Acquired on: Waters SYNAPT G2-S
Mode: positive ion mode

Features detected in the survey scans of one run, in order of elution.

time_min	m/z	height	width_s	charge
4.81	140.961	9.7e1	2	-
4.86	125.980	3.8e2	5	-
4.86	182.957	3.4e2	6	-
4.86	230.888	3.4e2	19	-
4.86	209.927	2.6e2	6	-
4.86	166.954	2.1e2	4	-
4.86	413.269	1.0e2	5	-
4.86	142.961	2.5e2	4	-
4.86	130.058	1.9e2	9	-
4.86	139.955	1.4e2	4	-
4.86	222.957	1.1e2	6	-
4.87	284.295	2.2e2	8	-
4.87	236.937	1.5e2	6	-
4.87	150.909	1.3e2	9	-
4.87	170.970	1.0e2	6	-
4.88	281.102	1.2e2	24	-
4.88	105.026	7.8e1	6	-
4.89	122.055	2.9e2	6	-
4.89	140.962	2.7e2	2	-
4.89	114.964	2.1e2	9	-
4.89	136.926	2.0e2	3	-
4.89	309.941	1.6e2	7	-
4.89	384.273	1.5e2	4	-
4.90	214.915	3.6e2	12	-
4.90	171.145	2.9e2	9	-
4.90	109.963	1.2e2	2	-
4.91	261.130	1.8e2	4	-
4.91	98.979	1.7e2	2	-
4.91	293.109	1.2e2	8	-
4.91	89.053	1.2e2	2	-
4.91	143.956	9.4e1	8	-
4.92	124.950	1.3e2	7	-
4.92	158.093	1.2e2	4	-
4.92	140.956	1.2e2	16	-
4.92	177.123	9.5e1	8	-
4.92	207.981	9.1e1	6	-
4.92	181.104	1.7e2	9	-
4.92	261.133	1.5e2	5	-
4.92	115.000	9.1e1	8	-
4.93	170.974	2.2e2	6	-
4.93	155.114	1.6e2	5	-
4.94	195.118	3.0e2	10	-
4.94	141.977	2.7e2	8	-
4.94	199.178	1.3e2	16	-
4.94	144.076	1.3e2	3	-
4.94	317.054	1.2e2	4	-
4.94	247.891	9.5e1	3	-
4.94	382.282	6.7e1	4	-
4.95	183.109	3.8e2	2	-
4.95	170.972	2.6e2	3	-
4.95	268.910	2.5e2	6	-
4.95	157.997	1.8e2	4	-
4.95	170.092	1.4e2	5	-
4.95	229.141	1.0e2	6	-
4.95	112.963	1.0e2	14	-
4.95	99.963	1.9e2	9	-
4.95	201.883	1.2e2	16	-
4.95	164.124	1.2e2	5	-
4.96	214.139	4.0e2	4	-
4.96	135.074	2.1e2	2	-
4.96	309.185	1.4e2	6	-
4.96	126.981	1.2e2	16	-
4.96	199.146	9.4e1	3	-
4.96	208.130	6.1e1	3	-
4.97	192.947	2.3e2	5	-
4.97	197.125	2.0e2	20	-
4.97	161.091	1.9e2	6	-
4.98	192.936	1.1e2	4	-
4.99	200.143	4.2e2	17	-
4.99	192.141	1.6e2	5	-
4.99	184.882	1.0e2	12	-
5.00	131.076	3.0e2	3	-
5.00	149.018	2.4e2	11	-
5.00	429.252	1.7e2	9	-
5.00	218.928	1.4e2	6	-
5.00	204.112	1.2e2	5	-
5.00	241.104	8.0e1	6	-
5.01	127.974	2.2e2	3	-
5.01	208.940	1.3e2	2	-
5.01	163.034	1.2e2	12	-
5.01	195.910	3.2e2	12	-
5.01	90.970	9.3e1	6	-
5.02	118.080	1.5e2	18	-
5.02	136.916	8.9e1	8	-
5.04	131.924	2.3e2	6	-
5.04	140.997	2.0e2	10	-
5.04	152.974	1.7e2	6	-
5.04	94.959	1.6e2	6	-
5.04	199.175	1.2e2	8	-
5.04	246.861	1.2e2	10	-
5.04	207.984	9.4e1	5	-
5.07	126.966	3.9e2	6	-
5.07	93.968	2.1e2	5	-
5.07	177.943	1.7e2	4	-
5.07	293.112	1.3e2	4	-
5.07	357.848	6.0e1	5	-
5.07	125.980	3.8e2	4	-
5.07	102.006	3.6e2	8	-
5.07	114.958	1.7e2	9	-
5.07	281.102	1.6e2	6	-
5.07	158.956	1.1e2	12	-
5.07	154.986	9.5e1	6	-
5.07	159.110	7.9e1	7	-
5.08	145.030	1.4e2	4	-
5.08	98.964	1.3e2	8	-
5.08	182.130	1.2e2	6	-
5.08	130.001	1.2e2	5	-
5.09	161.008	3.3e2	7	-
5.09	181.929	2.4e2	3	-
5.09	284.239	1.5e2	16	-
5.09	134.936	1.3e2	9	-
5.09	220.933	1.0e2	9	-
5.09	232.941	8.2e1	4	-
5.09	222.957	8.1e1	4	-
5.10	138.968	1.8e2	10	-
5.10	173.045	1.6e2	16	-
5.10	208.943	9.7e1	3	-
5.10	235.047	9.5e1	3	-
5.10	163.108	7.6e1	6	-
5.10	301.078	4.1e2	2	-
5.10	413.275	2.1e2	13	-
5.10	105.028	1.4e2	8	-
5.10	138.983	8.5e1	6	-
5.11	109.963	1.8e2	2	-
5.11	125.102	1.4e2	15	-
5.11	262.858	9.9e1	3	-
5.12	190.931	2.5e2	8	-
5.12	115.973	1.5e2	2	-
5.12	158.084	1.4e2	4	-
5.12	138.960	9.2e1	4	-
5.12	90.970	8.2e1	6	-
5.12	118.059	7.7e1	4	-
5.13	140.064	1.6e2	4	-
5.14	191.142	4.2e2	4	-
5.14	151.917	2.0e2	5	-
5.14	177.121	1.6e2	3	-
5.14	130.059	1.1e2	7	-
5.14	103.949	1.0e2	11	-
5.14	317.052	1.0e2	5	-
5.14	92.961	8.6e1	2	-
5.15	122.055	8.3e1	3	-
5.16	184.988	1.5e2	3	-
5.16	138.965	1.3e2	11	-
5.16	139.958	1.1e2	4	-
5.16	135.075	1.1e2	4	-
5.16	301.078	4.1e2	2	-
5.16	104.002	3.6e2	6	-
5.16	137.959	2.8e2	7	-
5.16	94.959	2.7e2	4	-
5.16	100.926	1.3e2	4	-
5.16	258.888	1.2e2	4	-
5.16	124.950	8.3e1	3	-
5.16	142.955	7.5e1	4	-
5.17	136.925	3.0e2	4	-
5.17	201.883	1.2e2	4	-
5.17	207.983	1.0e2	3	-
5.18	277.126	2.1e2	2	-
5.18	220.054	1.9e2	3	-
5.18	284.296	1.9e2	8	-
5.18	154.979	1.8e2	6	-
5.18	131.945	1.6e2	13	-
5.18	170.091	1.3e2	3	-
5.18	134.936	1.2e2	8	-
5.18	193.927	1.1e2	5	-
5.19	111.962	2.2e2	21	-
5.19	99.963	1.1e2	6	-
5.19	173.045	3.2e2	4	-
5.19	142.962	2.7e2	4	-
5.19	268.911	2.4e2	4	-
5.19	161.093	1.3e2	12	-
5.19	171.142	1.3e2	3	-
5.20	312.330	1.9e2	8	-
5.20	170.973	1.9e2	12	-
5.20	110.002	1.7e2	7	-
5.20	183.106	1.3e2	3	-
5.20	309.188	9.5e1	3	-
5.21	413.274	2.1e2	9	-
5.21	172.128	1.1e2	6	-
5.21	232.071	1.1e2	3	-
5.21	118.059	8.5e1	3	-
5.22	218.109	1.3e2	1	-
5.22	157.996	1.1e2	6	-
5.22	279.865	1.1e2	5	-
5.22	293.109	1.4e2	10	-
5.22	144.978	1.1e2	4	-
5.23	192.940	2.8e2	8	-
5.23	166.954	1.8e2	2	-
5.23	149.017	1.4e2	6	-
5.24	268.908	1.8e2	6	-
5.24	163.034	1.7e2	5	-
5.24	136.915	1.4e2	5	-
5.25	192.156	4.1e2	7	-
5.25	140.063	1.5e2	5	-
5.25	136.106	1.5e2	17	-
5.25	367.268	1.3e2	8	-
5.25	235.025	9.7e1	6	-
5.25	233.073	9.1e1	6	-
5.28	158.082	1.8e2	6	-
5.28	116.023	1.2e2	12	-
5.29	190.930	2.3e2	5	-
5.29	126.966	1.9e2	5	-
5.29	187.091	1.8e2	5	-
5.29	89.933	1.6e2	13	-
5.29	109.963	1.0e2	10	-
5.30	142.957	2.3e2	4	-
5.30	94.959	1.9e2	5	-
5.30	170.113	1.4e2	8	-
5.30	157.999	1.3e2	8	-
5.30	115.958	1.1e2	5	-
5.30	220.058	7.6e1	6	-
5.31	173.045	3.8e2	2	-
5.31	179.059	1.9e2	7	-
5.31	98.964	1.6e2	4	-
5.31	136.917	9.8e1	4	-
5.32	268.912	2.1e2	5	-
5.32	126.982	1.7e2	6	-
5.32	177.123	9.3e1	3	-
5.33	112.962	1.9e2	3	-
5.33	233.078	1.1e2	4	-
5.34	171.028	1.0e2	4	-
5.34	95.966	8.8e1	4	-
5.35	125.980	2.8e2	15	-
5.35	137.958	2.2e2	6	-
5.35	99.962	2.0e2	3	-
5.35	201.071	1.8e2	3	-
5.35	105.027	1.7e2	13	-
5.35	142.962	1.6e2	4	-
5.36	130.961	2.5e2	2	-
5.36	149.019	2.9e2	6	-
5.36	144.074	2.5e2	4	-
5.36	182.187	9.6e1	4	-
5.37	171.145	3.8e2	9	-
5.37	130.003	1.2e2	7	-
5.37	209.922	1.0e2	3	-
5.37	109.962	9.0e1	3	-
5.37	133.920	7.0e1	7	-
5.37	131.080	6.4e1	4	-
5.38	192.141	2.3e2	4	-
5.38	151.917	2.0e2	4	-
5.38	172.130	1.8e2	4	-
5.38	229.139	1.8e2	12	-
5.38	191.933	1.8e2	4	-
5.38	199.092	1.7e2	7	-
5.38	166.953	1.5e2	12	-
5.38	105.947	1.1e2	5	-
5.39	179.060	2.4e2	2	-
5.39	134.937	1.8e2	5	-
5.39	195.119	1.6e2	5	-
5.39	140.961	1.4e2	9	-
5.39	112.047	1.1e2	8	-
5.40	181.929	2.4e2	4	-
5.40	218.105	1.7e2	13	-
5.40	429.251	9.9e1	9	-
5.41	114.959	2.5e2	4	-
5.41	131.924	2.2e2	7	-
5.41	197.125	2.0e2	7	-
5.41	92.960	1.3e2	9	-
5.41	138.984	1.1e2	13	-
5.42	130.961	2.5e2	7	-
5.42	93.966	2.0e2	4	-
5.42	103.949	1.5e2	8	-
5.42	177.122	1.0e2	4	-
5.42	115.000	1.0e2	4	-
5.43	173.074	3.8e2	24	-
5.43	161.007	2.7e2	5	-
5.43	183.109	2.7e2	8	-
5.43	284.209	1.9e2	7	-
5.43	201.884	1.3e2	12	-
5.43	90.971	9.4e1	5	-
5.43	168.950	7.2e1	6	-
5.44	114.965	2.7e2	6	-
5.44	145.031	2.3e2	7	-
5.44	214.137	2.3e2	7	-
5.44	247.888	1.3e2	5	-
5.44	158.957	1.2e2	18	-
5.45	166.956	2.2e2	6	-
5.45	152.975	2.0e2	8	-
5.45	301.076	1.9e2	6	-
5.45	177.943	1.4e2	7	-
5.46	209.925	3.0e2	5	-
5.46	126.981	8.6e1	9	-
5.49	174.144	2.2e2	5	-
5.49	277.105	2.1e2	8	-
5.49	135.075	2.0e2	6	-
5.49	163.035	1.9e2	9	-
5.49	367.273	9.0e1	6	-
5.51	161.092	1.8e2	6	-
5.51	95.966	1.6e2	6	-
5.51	193.926	9.4e1	6	-
5.52	137.959	2.6e2	11	-
5.52	201.108	7.0e1	5	-
5.52	280.871	6.6e1	6	-
5.52	122.054	1.4e2	7	-
5.52	100.925	1.2e2	13	-
5.53	133.080	2.2e2	2	-
5.53	89.933	1.6e2	11	-
5.53	143.955	1.4e2	13	-
5.54	194.114	4.3e2	8	-
5.54	187.090	2.6e2	17	-
5.54	161.005	2.3e2	6	-
5.55	284.294	1.6e2	3	-
5.55	384.272	1.1e2	3	-
5.56	182.958	3.8e2	10	-
5.56	190.929	3.1e2	5	-
5.56	154.980	9.4e1	4	-
5.56	60.979	8.1e1	3	-
5.56	286.923	6.7e1	5	-
5.56	102.007	3.3e2	12	-
5.56	181.930	2.9e2	4	-
5.56	268.910	2.8e2	9	-
5.56	187.123	1.6e2	6	-
5.56	136.925	1.4e2	3	-
5.56	98.966	1.2e2	8	-
5.57	138.967	9.3e1	4	-
5.58	136.106	1.5e2	3	-
5.58	199.147	9.2e1	3	-
5.59	170.092	1.8e2	5	-
5.59	241.882	1.3e2	7	-
5.59	281.100	1.2e2	5	-
5.59	317.049	5.5e1	5	-
5.60	149.018	2.0e2	5	-
5.60	174.125	1.1e2	3	-
5.60	215.122	9.6e1	11	-
5.60	172.970	6.4e1	3	-
5.61	184.882	1.6e2	11	-
5.61	140.956	1.5e2	4	-
5.61	138.958	1.3e2	3	-
5.61	125.102	9.8e1	9	-
5.62	95.967	1.4e2	4	-
5.62	209.979	1.2e2	2	-
5.63	229.138	2.7e2	3	-
5.63	140.063	2.0e2	8	-
5.63	135.986	1.7e2	4	-
5.63	124.950	1.5e2	14	-
5.63	118.060	6.6e1	2	-
5.63	140.961	1.6e2	4	-
5.63	151.917	1.5e2	11	-
5.63	236.938	1.4e2	4	-
5.63	112.046	9.0e1	3	-
5.64	114.966	2.3e2	5	-
5.64	173.045	1.8e2	10	-
5.64	179.058	1.0e2	7	-
5.64	156.956	9.9e1	4	-
5.65	94.958	2.4e2	6	-
5.66	104.003	2.9e2	10	-
5.66	142.963	1.3e2	5	-
5.66	126.980	1.2e2	7	-
5.66	177.946	1.0e2	12	-
5.67	105.027	1.7e2	8	-
5.67	130.060	1.0e2	7	-
5.71	144.075	3.8e2	17	-
5.71	99.962	1.3e2	10	-
5.71	187.122	1.3e2	6	-
5.71	236.940	8.8e1	8	-
5.72	161.008	3.2e2	11	-
5.72	110.002	1.9e2	4	-
5.72	231.121	1.8e2	5	-
5.72	139.958	1.3e2	5	-
5.72	245.098	1.1e2	9	-
5.72	225.108	3.8e2	3	-
5.72	218.926	2.5e2	7	-
5.72	201.883	1.8e2	4	-
5.72	140.994	1.6e2	6	-
5.72	98.979	1.1e2	6	-
5.72	97.954	9.3e1	7	-
5.73	172.972	1.9e2	7	-
5.73	136.917	1.1e2	10	-
5.73	193.926	1.1e2	6	-
5.74	181.929	2.4e2	12	-
5.74	127.973	1.8e2	6	-
5.74	317.051	9.7e1	4	-
5.75	192.945	2.6e2	8	-
5.75	275.049	2.1e2	3	-
5.75	136.926	2.1e2	6	-
5.75	195.999	1.0e2	5	-
5.76	190.932	2.8e2	7	-
5.76	230.888	2.7e2	16	-
5.76	140.062	1.8e2	8	-
5.76	138.983	1.5e2	8	-
5.77	191.937	3.3e2	4	-
5.77	284.299	1.3e2	4	-
5.77	143.955	8.3e1	3	-
5.78	215.087	3.1e2	10	-
5.78	170.973	2.8e2	12	-
5.78	161.091	2.1e2	6	-
5.78	124.950	1.5e2	8	-
5.78	99.962	1.3e2	4	-
5.78	115.000	1.0e2	11	-
5.78	133.057	9.4e1	3	-
5.79	184.988	1.5e2	9	-
5.79	111.084	1.4e2	5	-
5.79	154.977	1.3e2	4	-
5.80	182.958	3.4e2	12	-
5.80	194.116	2.5e2	3	-
5.80	130.060	1.5e2	3	-
5.80	131.945	1.4e2	28	-
5.81	225.106	2.5e2	4	-
5.81	229.139	1.8e2	6	-
5.82	261.128	1.9e2	3	-
5.82	215.126	1.6e2	6	-
